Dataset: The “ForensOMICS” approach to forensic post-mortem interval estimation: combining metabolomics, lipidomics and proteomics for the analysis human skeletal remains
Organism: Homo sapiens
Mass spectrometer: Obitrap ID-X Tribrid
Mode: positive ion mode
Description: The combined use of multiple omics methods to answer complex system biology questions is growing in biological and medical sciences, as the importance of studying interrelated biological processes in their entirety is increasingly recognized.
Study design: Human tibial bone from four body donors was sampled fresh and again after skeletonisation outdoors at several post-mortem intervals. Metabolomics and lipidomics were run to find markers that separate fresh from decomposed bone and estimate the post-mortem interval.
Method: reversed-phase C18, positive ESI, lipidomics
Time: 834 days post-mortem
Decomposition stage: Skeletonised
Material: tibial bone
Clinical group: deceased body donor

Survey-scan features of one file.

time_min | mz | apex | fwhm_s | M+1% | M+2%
1.69 | 490.229 | 5.1e5 | 5 | - | -
1.69 | 474.234 | 5.1e5 | 7 | - | -
1.69 | 365.181 | 5.0e5 | 7 | - | -
1.69 | 659.315 | 5.0e5 | 8 | - | -
1.69 | 386.240 | 5.0e5 | 2 | - | -
1.69 | 602.329 | 4.9e5 | 5 | - | -
1.69 | 628.307 | 4.9e5 | 3 | - | -
1.69 | 450.235 | 4.8e5 | 8 | - | -
1.69 | 393.176 | 4.8e5 | 6 | - | -
1.69 | 531.255 | 4.7e5 | 7 | - | -
1.69 | 513.303 | 4.7e5 | 3 | - | -
1.69 | 533.270 | 4.6e5 | 7 | - | -
1.69 | 501.245 | 4.5e5 | 3 | - | -
1.69 | 391.197 | 4.4e5 | 7 | - | -
1.69 | 640.390 | 4.4e5 | 4 | - | -
1.69 | 610.356 | 4.3e5 | 4 | - | -
1.69 | 417.175 | 4.2e5 | 5 | - | -
1.69 | 378.213 | 4.1e5 | 4 | - | -
1.69 | 404.229 | 4.0e5 | 6 | - | -
1.69 | 521.272 | 3.9e5 | 8 | - | -
1.69 | 639.383 | 3.9e5 | 6 | - | -
1.69 | 453.344 | 3.9e5 | 4 | - | -
1.69 | 406.208 | 3.8e5 | 6 | - | -
1.69 | 361.186 | 3.8e5 | 8 | - | -
1.69 | 603.292 | 3.8e5 | 3 | - | -
1.69 | 572.318 | 3.8e5 | 2 | - | -
1.69 | 607.357 | 3.8e5 | 4 | - | -
1.69 | 602.292 | 3.7e5 | 10 | - | -
1.69 | 586.297 | 3.7e5 | 5 | - | -
1.69 | 356.229 | 3.6e5 | 6 | - | -
1.69 | 422.240 | 3.6e5 | 7 | - | -
1.69 | 592.346 | 3.6e5 | 5 | - | -
1.69 | 638.351 | 3.5e5 | 3 | - | -
1.69 | 507.292 | 3.4e5 | 8 | - | -
1.69 | 458.206 | 3.3e5 | 4 | - | -
1.69 | 403.196 | 3.3e5 | 7 | - | -
1.69 | 355.162 | 3.3e5 | 5 | - | -
1.69 | 377.217 | 3.3e5 | 6 | - | -
1.69 | 547.285 | 3.2e5 | 4 | - | -
1.69 | 464.250 | 2.9e5 | 3 | - | -
1.69 | 437.252 | 2.9e5 | 4 | - | -
1.69 | 389.181 | 2.8e5 | 7 | - | -
1.69 | 537.303 | 2.6e5 | 5 | - | -
1.69 | 359.170 | 2.3e5 | 4 | - | -
1.70 | 645.400 | 8.2e5 | 6 | - | -
1.70 | 440.251 | 7.4e5 | 7 | - | -
1.70 | 492.245 | 5.5e5 | 7 | - | -
1.70 | 410.240 | 5.3e5 | 7 | - | -
1.70 | 383.193 | 5.3e5 | 10 | - | -
1.70 | 382.246 | 3.5e5 | 6 | - | -
1.70 | 370.245 | 3.4e5 | 5 | - | -
1.70 | 385.209 | 3.3e5 | 8 | - | -
1.70 | 442.267 | 3.3e5 | 5 | - | -
1.70 | 468.245 | 3.1e5 | 6 | - | -
1.70 | 418.244 | 2.9e5 | 6 | - | -
1.71 | 412.256 | 4.4e5 | 7 | - | -
1.71 | 480.282 | 4.3e5 | 4 | - | -
1.71 | 411.224 | 3.9e5 | 7 | - | -
1.71 | 497.308 | 3.6e5 | 4 | - | -
1.71 | 409.208 | 3.3e5 | 5 | - | -
1.72 | 623.387 | 1.0e6 | 6 | - | -
1.72 | 353.182 | 7.2e5 | 8 | - | -
1.72 | 452.251 | 7.1e5 | 7 | - | -
1.72 | 405.212 | 6.5e5 | 8 | - | -
1.72 | 355.234 | 5.9e5 | 6 | - | -
1.72 | 379.198 | 5.0e5 | 8 | - | -
1.72 | 371.193 | 4.9e5 | 6 | - | -
1.72 | 363.202 | 4.8e5 | 6 | - | -
1.72 | 476.249 | 4.7e5 | 11 | - | -
1.72 | 428.251 | 4.4e5 | 8 | - | -
1.72 | 667.915 | 3.9e5 | 7 | - | -
1.72 | 531.387 | 3.5e5 | 3 | - | -
1.72 | 424.256 | 2.9e5 | 4 | - | -
1.72 | 477.282 | 2.6e5 | 5 | - | -
1.72 | 490.266 | 2.4e5 | 11 | - | -
1.72 | 462.271 | 2.4e5 | 2 | - | -
1.72 | 428.287 | 2.2e5 | 4 | - | -
1.73 | 381.214 | 7.5e5 | 8 | - | -
1.73 | 398.240 | 6.8e5 | 4 | - | -
1.73 | 454.266 | 6.1e5 | 8 | - | -
1.73 | 1002.612 | 4.1e5 | 4 | - | -
1.73 | 367.235 | 3.6e5 | 6 | - | -
1.73 | 407.191 | 3.3e5 | 5 | - | -
1.73 | 646.404 | 3.2e5 | 3 | - | -
1.73 | 527.319 | 3.1e5 | 5 | - | -
1.73 | 398.214 | 3.0e5 | 3 | - | -
1.73 | 465.283 | 2.9e5 | 4 | - | -
1.73 | 392.228 | 2.9e5 | 5 | - | -
1.73 | 357.214 | 2.9e5 | 8 | - | -
1.73 | 419.228 | 2.8e5 | 11 | - | -
1.74 | 579.361 | 1.1e6 | 7 | 58 | -
1.74 | 1052.635 | 9.3e5 | 3 | 75 | -
1.74 | 1096.662 | 6.7e5 | 4 | 74 | -
1.74 | 353.219 | 5.4e5 | 6 | - | -
1.74 | 1184.714 | 3.9e5 | 3 | - | -
1.74 | 711.440 | 3.3e5 | 5 | - | -
1.74 | 375.202 | 3.2e5 | 6 | - | -
1.74 | 438.272 | 2.6e5 | 7 | - | -
1.75 | 1008.609 | 9.3e5 | 3 | 78 | -
1.75 | 965.587 | 6.9e5 | 3 | - | -
1.75 | 793.482 | 5.2e5 | 4 | - | -
1.75 | 783.460 | 4.2e5 | 4 | - | -
1.75 | 796.984 | 3.4e5 | 7 | - | -
1.75 | 435.222 | 3.4e5 | 8 | - | -
1.75 | 395.229 | 3.4e5 | 9 | - | -
1.75 | 773.482 | 2.8e5 | 7 | - | -
1.75 | 413.240 | 2.6e5 | 9 | - | -
1.76 | 807.497 | 1.1e6 | 7 | - | -
1.76 | 383.230 | 8.3e5 | 9 | - | -
1.76 | 491.811 | 6.3e5 | 6 | 55 | -
1.76 | 623.889 | 6.1e5 | 6 | - | -
1.76 | 833.525 | 5.8e5 | 3 | - | -
1.76 | 620.291 | 2.8e5 | 7 | - | -
1.77 | 803.993 | 1.1e6 | 7 | - | -
1.77 | 513.824 | 8.7e5 | 7 | 35 | -
1.77 | 470.261 | 2.8e5 | 4 | - | -
1.77 | 426.272 | 2.8e5 | 6 | - | -
1.77 | 806.501 | 2.4e5 | 2 | - | -
1.77 | 506.240 | 2.3e5 | 6 | - | -
1.78 | 821.017 | 5.6e5 | 7 | - | -
1.78 | 447.283 | 5.3e5 | 9 | 63 | -
1.79 | 452.323 | 3.2e5 | 4 | - | -
1.81 | 360.150 | 5.4e5 | 7 | - | -
1.81 | 372.244 | 2.8e5 | 5 | - | -
1.82 | 797.478 | 1.1e6 | 9 | 53 | -
1.82 | 821.512 | 1.0e6 | 7 | 49 | -
1.82 | 809.496 | 1.0e6 | 7 | 75 | -
1.82 | 835.585 | 9.7e5 | 3 | 91 | -
1.82 | 568.348 | 9.3e5 | 5 | 35 | -
1.82 | 802.487 | 9.3e5 | 9 | 93 | -
1.82 | 719.445 | 9.0e5 | 5 | 72 | -
1.82 | 834.030 | 8.3e5 | 7 | 26 | -
1.82 | 531.388 | 6.8e5 | 3 | 42 | -
1.82 | 825.016 | 6.6e5 | 4 | 113 | -
1.82 | 368.245 | 6.3e5 | 7 | 38 | -
1.82 | 443.233 | 6.1e5 | 5 | - | -
1.82 | 584.474 | 5.9e5 | 3 | - | -
1.82 | 808.500 | 5.5e5 | 8 | - | -
1.82 | 575.414 | 4.8e5 | 2 | - | -
1.82 | 727.952 | 4.8e5 | 3 | - | -
1.82 | 791.594 | 4.7e5 | 5 | - | -
1.82 | 452.359 | 4.2e5 | 39 | - | -
1.82 | 443.336 | 4.1e5 | 7 | - | -
1.82 | 835.528 | 4.0e5 | 5 | - | -
1.82 | 578.414 | 3.7e5 | 8 | - | -
1.82 | 626.423 | 3.5e5 | 6 | - | -
1.82 | 487.361 | 3.4e5 | 7 | - | -
1.82 | 795.479 | 3.3e5 | 8 | 153 | -
1.82 | 832.024 | 3.3e5 | 7 | - | -
1.82 | 706.328 | 3.0e5 | 7 | - | -
1.82 | 840.534 | 2.9e5 | 7 | 91 | -
1.82 | 619.440 | 2.9e5 | 4 | - | -
1.82 | 438.343 | 2.7e5 | 5 | - | -
1.82 | 638.974 | 2.7e5 | 5 | - | -
1.82 | 562.303 | 2.4e5 | 8 | - | -
1.82 | 756.033 | 1.0e6 | 3 | - | -
1.82 | 1156.697 | 7.8e5 | 5 | 88 | 46
1.82 | 770.550 | 7.6e5 | 3 | - | -
1.82 | 821.569 | 7.3e5 | 3 | 38 | -
1.82 | 741.459 | 6.0e5 | 5 | 85 | -
1.82 | 816.502 | 5.2e5 | 5 | - | -
1.82 | 771.476 | 4.7e5 | 5 | 79 | -
1.82 | 1124.822 | 4.6e5 | 6 | - | -
1.82 | 397.245 | 4.2e5 | 10 | - | -
1.82 | 964.714 | 4.1e5 | 6 | - | -
1.82 | 878.640 | 3.8e5 | 9 | - | -
1.82 | 924.139 | 3.7e5 | 4 | - | -
1.82 | 1081.800 | 3.3e5 | 5 | - | -
1.82 | 690.996 | 3.3e5 | 5 | - | -
1.82 | 834.531 | 3.3e5 | 9 | 67 | -
1.82 | 763.471 | 3.0e5 | 9 | 107 | -
1.82 | 642.445 | 2.7e5 | 5 | - | -
1.82 | 905.696 | 2.7e5 | 8 | - | -
1.82 | 1052.765 | 2.6e5 | 2 | - | -
1.83 | 524.322 | 4.0e5 | 8 | - | -
1.83 | 392.238 | 2.5e5 | 4 | - | -
1.86 | 566.356 | 6.1e5 | 6 | - | -
1.86 | 749.464 | 3.6e5 | 8 | 119 | -
1.86 | 771.978 | 3.6e5 | 7 | - | -
1.86 | 510.278 | 3.1e5 | 5 | - | -
1.86 | 610.884 | 2.5e5 | 6 | - | -
1.87 | 522.330 | 5.4e5 | 8 | - | -
1.87 | 880.615 | 3.5e5 | 10 | - | -
1.87 | 887.610 | 2.8e5 | 6 | - | -
1.87 | 793.065 | 2.4e5 | 6 | - | -
1.87 | 1169.851 | 2.3e5 | 6 | - | -
1.90 | 477.301 | 6.8e5 | 7 | 45 | -
1.90 | 513.387 | 5.6e5 | 6 | - | -
1.90 | 727.450 | 5.1e5 | 7 | - | -
1.90 | 548.728 | 4.9e5 | 16 | - | -
1.90 | 563.403 | 4.9e5 | 4 | - | -
1.90 | 520.350 | 3.3e5 | 6 | - | -
1.90 | 541.415 | 2.5e5 | 5 | - | -
1.91 | 475.292 | 1.1e6 | 7 | 22 | -
1.91 | 683.424 | 1.0e6 | 3 | 103 | -
1.91 | 705.437 | 8.6e5 | 2 | 80 | -
1.91 | 439.332 | 8.0e5 | 7 | 46 | -
1.91 | 638.471 | 7.7e5 | 3 | - | -
1.91 | 579.928 | 7.6e5 | 4 | - | -
1.91 | 496.385 | 6.9e5 | 3 | - | -
1.91 | 489.308 | 6.7e5 | 7 | - | -
1.91 | 596.375 | 5.8e5 | 8 | - | -
1.91 | 513.419 | 5.6e5 | 9 | - | -
1.91 | 510.437 | 5.4e5 | 3 | - | -
1.91 | 466.410 | 5.4e5 | 3 | - | -
1.91 | 602.444 | 5.2e5 | 2 | - | -
1.91 | 356.353 | 4.5e5 | 2 | - | -
1.91 | 438.149 | 4.5e5 | 3 | - | -
1.91 | 491.876 | 3.9e5 | 2 | - | -
1.91 | 534.387 | 3.6e5 | 2 | - | -
1.91 | 436.364 | 3.5e5 | 3 | - | -
1.91 | 727.025 | 3.5e5 | 10 | - | -
1.91 | 440.268 | 3.4e5 | 3 | - | -
1.91 | 558.418 | 3.4e5 | 5 | - | -
1.91 | 480.296 | 3.3e5 | 3 | - | -
1.91 | 408.333 | 3.3e5 | 3 | - | -
1.91 | 583.076 | 3.1e5 | 7 | - | -
1.91 | 492.364 | 2.9e5 | 8 | - | -
1.91 | 728.588 | 2.8e5 | 6 | - | -
1.91 | 500.380 | 2.7e5 | 28 | - | -
1.91 | 554.463 | 2.7e5 | 5 | - | -
1.91 | 660.987 | 2.7e5 | 10 | - | -
1.91 | 713.010 | 2.4e5 | 10 | - | -
1.91 | 920.687 | 2.2e5 | 9 | - | -
1.92 | 532.292 | 1.1e6 | 4 | 33 | -
1.92 | 437.374 | 1.0e6 | 4 | - | -
1.92 | 607.095 | 5.1e5 | 10 | 100 | -
1.92 | 1125.828 | 3.3e5 | 5 | - | -
1.92 | 541.450 | 3.3e5 | 2 | - | -
1.92 | 423.289 | 3.3e5 | 6 | - | -
1.92 | 524.375 | 3.1e5 | 5 | 71 | -
1.92 | 597.751 | 2.7e5 | 7 | 117 | -
1.94 | 534.365 | 2.6e5 | 7 | - | -
1.95 | 364.343 | 6.0e5 | 8 | - | -
1.95 | 577.350 | 5.9e5 | 4 | - | -
1.95 | 806.495 | 5.3e5 | 7 | - | -
1.95 | 1172.708 | 4.3e5 | 7 | 79 | -
1.95 | 409.372 | 2.6e5 | 8 | - | -
1.95 | 590.400 | 2.5e5 | 5 | - | -
1.98 | 533.384 | 2.5e5 | 6 | - | -
1.98 | 1084.656 | 1.1e6 | 6 | 60 | 30
1.98 | 408.369 | 1.1e6 | 8 | - | -
1.98 | 452.395 | 1.0e6 | 11 | - | -
1.98 | 529.332 | 9.3e5 | 5 | 66 | -
1.98 | 380.338 | 7.4e5 | 10 | 16 | -
1.98 | 478.322 | 6.8e5 | 6 | 43 | -
1.98 | 605.359 | 6.1e5 | 10 | - | -
1.98 | 395.364 | 5.5e5 | 7 | 30 | -
1.98 | 356.280 | 4.7e5 | 13 | - | -
1.98 | 358.296 | 4.7e5 | 11 | - | -
1.98 | 382.296 | 4.4e5 | 6 | - | -
1.98 | 621.276 | 3.3e5 | 4 | - | -
1.98 | 489.358 | 2.3e5 | 6 | - | -
1.99 | 1128.682 | 7.2e5 | 5 | 62 | 23
2.00 | 546.374 | 3.5e5 | 4 | 49 | -
2.01 | 524.361 | 3.3e5 | 4 | - | -
2.01 | 606.362 | 2.5e5 | 11 | - | -
2.02 | 493.281 | 1.0e6 | 5 | 33 | -
2.02 | 502.349 | 3.9e5 | 7 | - | -
2.02 | 370.296 | 2.6e5 | 7 | - | -
2.03 | 538.339 | 5.3e5 | 6 | 39 | -
2.03 | 1042.636 | 3.8e5 | 6 | - | -
2.04 | 584.358 | 6.9e5 | 6 | 37 | -
2.04 | 898.609 | 5.9e5 | 7 | - | -
2.04 | 480.335 | 5.3e5 | 5 | 40 | -
2.04 | 942.637 | 3.0e5 | 5 | 58 | -
2.05 | 878.523 | 3.7e5 | 5 | 56 | -
2.05 | 609.340 | 3.3e5 | 7 | - | -
2.05 | 458.323 | 2.4e5 | 6 | - | -
2.05 | 514.393 | 2.3e5 | 6 | - | -
2.07 | 854.583 | 1.1e6 | 5 | - | -
2.07 | 954.584 | 4.2e5 | 5 | 60 | -
2.07 | 866.532 | 3.6e5 | 5 | - | -
2.07 | 476.324 | 3.4e5 | 4 | - | -
2.07 | 598.489 | 2.4e5 | 11 | - | -
2.08 | 540.332 | 4.6e5 | 5 | 39 | -
2.08 | 604.384 | 3.5e5 | 7 | 47 | -
2.08 | 398.327 | 2.7e5 | 6 | - | -
2.09 | 459.490 | 2.4e5 | 3 | - | -
2.10 | 504.355 | 9.5e5 | 5 | 31 | -
2.10 | 879.611 | 4.5e5 | 11 | - | -
2.10 | 855.586 | 3.7e5 | 7 | - | -
2.10 | 358.260 | 2.9e5 | 3 | - | -
2.10 | 899.613 | 2.6e5 | 5 | - | -
2.10 | 815.079 | 2.3e5 | 6 | - | -
2.11 | 572.434 | 6.5e5 | 9 | 36 | -
2.11 | 528.409 | 6.0e5 | 8 | - | -
2.11 | 594.446 | 5.2e5 | 6 | - | -
2.11 | 592.420 | 4.6e5 | 9 | - | -
2.11 | 1168.849 | 4.5e5 | 8 | - | -
2.11 | 658.475 | 4.0e5 | 15 | - | -
2.11 | 664.463 | 3.3e5 | 12 | - | -
2.11 | 622.105 | 3.1e5 | 11 | - | -
2.11 | 491.293 | 3.0e5 | 3 | - | -
2.11 | 496.306 | 2.7e5 | 5 | - | -
2.11 | 804.605 | 2.5e5 | 8 | - | -
2.11 | 1009.743 | 2.4e5 | 7 | - | -
2.11 | 1053.768 | 2.2e5 | 7 | - | -
2.11 | 1097.795 | 2.2e5 | 9 | - | -
2.14 | 422.385 | 7.2e5 | 21 | - | -
2.14 | 518.371 | 5.4e5 | 5 | - | -
2.14 | 614.448 | 3.9e5 | 8 | - | -
2.14 | 406.281 | 3.4e5 | 3 | - | -
2.14 | 579.449 | 3.3e5 | 5 | 51 | -
2.14 | 490.334 | 2.5e5 | 5 | - | -
2.14 | 496.421 | 8.8e5 | 27 | 30 | -
2.14 | 732.447 | 7.6e5 | 6 | 54 | -
2.14 | 371.328 | 7.2e5 | 6 | 20 | -
2.14 | 484.385 | 4.2e5 | 7 | 21 | -
2.14 | 558.379 | 3.8e5 | 6 | 42 | 39
2.14 | 392.375 | 2.6e5 | 10 | - | -
2.15 | 473.313 | 6.2e5 | 6 | 40 | -
2.15 | 436.400 | 4.4e5 | 7 | 24 | -
2.15 | 480.427 | 3.6e5 | 4 | 30 | -
2.15 | 453.399 | 2.3e5 | 17 | - | -
2.19 | 474.337 | 9.4e5 | 6 | 41 | -
2.19 | 492.348 | 8.7e5 | 5 | 35 | -
2.19 | 509.291 | 5.2e5 | 5 | 29 | -
2.19 | 520.356 | 3.6e5 | 4 | - | -
2.19 | 475.298 | 3.1e5 | 6 | - | -
2.19 | 902.520 | 2.7e5 | 5 | 40 | -
2.19 | 862.527 | 2.4e5 | 7 | - | -
2.19 | 586.452 | 2.3e5 | 9 | - | -
2.20 | 864.625 | 2.4e5 | 7 | - | -
2.20 | 536.404 | 2.4e5 | 14 | - | -
2.21 | 403.234 | 7.7e5 | 5 | - | -
2.21 | 688.421 | 5.0e5 | 6 | 52 | -
2.21 | 820.599 | 4.6e5 | 6 | - | -
2.21 | 775.992 | 3.2e5 | 6 | - | -
2.21 | 440.359 | 3.1e5 | 8 | - | -
2.21 | 425.216 | 3.0e5 | 5 | - | -
2.24 | 776.573 | 7.8e5 | 10 | - | -
2.24 | 505.390 | 6.8e5 | 9 | 58 | -
2.24 | 712.509 | 5.9e5 | 7 | - | -
2.24 | 527.905 | 5.9e5 | 14 | - | -
2.24 | 592.754 | 4.7e5 | 14 | 60 | -
2.24 | 644.395 | 3.7e5 | 5 | 51 | -
2.24 | 396.332 | 3.3e5 | 4 | - | -
2.24 | 685.804 | 3.2e5 | 3 | 126 | -
2.24 | 629.467 | 3.1e5 | 14 | 58 | -
2.24 | 520.338 | 3.0e5 | 7 | - | -
2.24 | 422.348 | 2.7e5 | 7 | - | -
2.24 | 448.338 | 2.6e5 | 17 | - | -
2.24 | 638.973 | 2.6e5 | 14 | - | -
2.24 | 653.464 | 2.5e5 | 3 | - | -
2.24 | 541.415 | 2.5e5 | 6 | - | -
2.24 | 684.941 | 2.4e5 | 3 | 107 | -
2.25 | 540.447 | 7.8e5 | 23 | - | -
2.25 | 616.459 | 7.5e5 | 24 | - | -
2.25 | 411.359 | 7.0e5 | 3 | 34 | -
2.25 | 690.495 | 6.7e5 | 13 | - | -
2.25 | 563.069 | 6.1e5 | 9 | - | -
2.25 | 491.375 | 5.4e5 | 9 | - | -
2.25 | 628.499 | 4.8e5 | 23 | - | -
2.25 | 671.129 | 4.7e5 | 6 | - | -
2.25 | 482.369 | 4.5e5 | 9 | - | -
2.25 | 791.594 | 3.9e5 | 3 | - | -
2.25 | 470.351 | 3.8e5 | 3 | 51 | -
2.25 | 920.687 | 3.6e5 | 10 | - | -
2.25 | 941.591 | 3.6e5 | 5 | - | -
2.25 | 425.368 | 3.2e5 | 30 | - | -
2.25 | 524.452 | 2.8e5 | 11 | - | -
2.25 | 542.426 | 2.8e5 | 6 | - | -
2.25 | 550.419 | 2.7e5 | 17 | - | -
2.25 | 749.540 | 2.6e5 | 6 | - | -
2.25 | 509.699 | 2.4e5 | 4 | - | -
2.25 | 483.879 | 2.3e5 | 5 | - | -
2.25 | 675.979 | 2.2e5 | 3 | - | -
2.28 | 641.778 | 5.8e5 | 4 | 108 | -
2.28 | 878.523 | 4.9e5 | 5 | - | -
2.28 | 530.234 | 4.4e5 | 5 | 42 | -
2.28 | 671.464 | 3.8e5 | 6 | - | -
2.28 | 793.065 | 3.4e5 | 4 | - | -
2.28 | 636.448 | 2.8e5 | 15 | 126 | -
2.28 | 628.393 | 2.7e5 | 4 | - | -
2.29 | 834.615 | 8.1e5 | 9 | 24 | -
2.29 | 502.375 | 8.0e5 | 5 | 37 | -
2.29 | 627.102 | 7.2e5 | 7 | 93 | -
2.29 | 918.515 | 6.9e5 | 5 | 40 | -
2.29 | 668.483 | 6.1e5 | 6 | - | -
2.29 | 931.635 | 5.8e5 | 5 | 86 | -
2.29 | 646.469 | 5.7e5 | 30 | - | -
2.29 | 1080.797 | 5.4e5 | 7 | 58 | -
2.29 | 880.113 | 4.9e5 | 8 | - | -
2.29 | 953.649 | 4.6e5 | 3 | 107 | -
2.29 | 1124.824 | 4.6e5 | 9 | - | -
2.29 | 656.454 | 4.3e5 | 5 | 102 | -
2.29 | 910.625 | 4.2e5 | 7 | - | -
2.29 | 631.450 | 4.1e5 | 5 | 55 | -
2.29 | 513.889 | 3.8e5 | 7 | - | -
2.29 | 1008.740 | 3.6e5 | 9 | - | -
2.29 | 549.062 | 3.6e5 | 8 | - | -
2.29 | 682.999 | 3.5e5 | 6 | - | -
2.29 | 923.637 | 3.5e5 | 7 | 58 | -
2.29 | 1169.853 | 3.3e5 | 4 | - | -
2.29 | 975.662 | 3.3e5 | 6 | 96 | -
2.29 | 832.636 | 3.2e5 | 13 | - | -
2.29 | 609.437 | 3.1e5 | 3 | - | -
2.29 | 993.747 | 3.1e5 | 3 | - | -
2.29 | 587.424 | 2.9e5 | 5 | - | -
